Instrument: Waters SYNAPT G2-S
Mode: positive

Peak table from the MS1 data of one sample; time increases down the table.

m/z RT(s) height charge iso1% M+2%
209.117 308 5.2e3 - - -
407.164 320 4.9e3 - - -
383.133 320 4.4e3 - - -
429.172 320 3.6e3 - - -
286.201 325 1.5e6 1 14 -
227.128 325 4.9e4 - - -
249.110 325 1.3e4 - - -
308.183 325 1.2e4 - - -
297.168 325 6.0e3 - - -
195.912 328 4.3e3 - - -
463.156 332 1.7e4 - - -
330.227 332 1.3e4 - - -
151.076 332 6.4e3 - - -
199.022 332 4.4e3 - - -
281.117 336 5.8e3 - - -
299.128 336 3.9e3 - - -
401.178 340 1.2e4 - - -
399.106 340 8.7e3 - - -
225.147 340 4.7e3 - - -
328.212 345 1.3e4 - - -
114.067 348 1.9e5 - - -
276.161 348 8.7e3 - - -
233.081 348 6.2e3 - - -
425.142 348 3.6e3 - - -
267.121 353 7.9e4 - - -
207.102 353 1.4e4 - - -
249.111 353 1.2e4 - - -
125.097 353 7.8e3 - - -
231.102 353 6.2e3 - - -
203.106 353 4.5e3 - - -
486.233 353 4.4e3 - - -
189.091 353 4.4e3 - - -
221.117 353 3.9e3 - - -
369.152 357 2.3e4 - - -
365.192 357 7.9e3 - - -
473.199 357 3.9e3 - - -
565.261 360 5.3e4 1 27 -
450.175 360 3.3e4 - - -
313.216 360 2.9e4 - - -
374.254 360 2.8e4 1 20 -
295.205 360 2.7e4 - - -
513.173 360 2.5e4 1 25 -
491.191 360 2.4e4 - - -
493.206 360 2.2e4 1 21 -
469.203 360 1.9e4 - - -
515.188 360 1.8e4 - - -
298.201 360 1.3e4 - - -
301.218 360 1.1e4 - - -
303.195 360 1.1e4 - - -
507.257 360 1.0e4 - - -
507.157 360 8.4e3 - - -
257.190 360 8.3e3 - - -
285.184 360 8.2e3 1 19 -
372.238 360 7.4e3 1 23 -
431.187 360 6.8e3 - - -
223.096 360 6.3e3 - - -
529.147 360 5.1e3 - - -
451.157 360 4.8e3 - - -
239.180 360 4.8e3 - - -
475.197 360 4.2e3 - - -
467.190 360 3.7e3 - - -
330.228 365 5.1e5 1 16 2
288.217 365 2.0e5 - - -
455.224 365 1.4e4 - - -
435.199 365 1.4e4 - - -
165.092 365 1.3e4 - - -
229.143 365 1.2e4 - - -
127.112 365 8.1e3 - - -
247.094 365 6.3e3 - - -
201.165 365 6.2e3 - - -
427.157 365 5.9e3 - - -
278.175 365 5.9e3 - - -
435.162 365 5.5e3 - - -
201.128 365 4.1e3 - - -
400.269 369 1.8e4 - - -
455.188 369 1.5e4 - - -
501.230 369 7.8e3 - - -
478.172 369 6.1e3 - - -
464.191 373 2.3e5 - - -
145.065 373 1.1e5 - - -
463.160 373 1.0e5 - - -
402.285 373 5.0e4 - - -
115.055 373 2.3e4 - - -
288.159 373 1.8e4 - - -
163.076 373 1.4e4 - - -
117.071 373 1.1e4 - - -
331.082 373 9.7e3 - - -
252.131 373 8.0e3 - - -
441.177 373 7.3e3 - - -
131.086 373 7.2e3 - - -
486.172 373 7.0e3 - - -
308.186 373 7.0e3 - - -
119.086 373 6.9e3 - - -
507.186 373 5.8e3 - - -
525.268 373 4.5e3 - - -
137.059 373 4.4e3 - - -
235.094 373 4.1e3 - - -
312.217 377 5.9e5 - - -
300.217 377 5.0e5 - - -
457.204 377 1.5e5 1 19 -
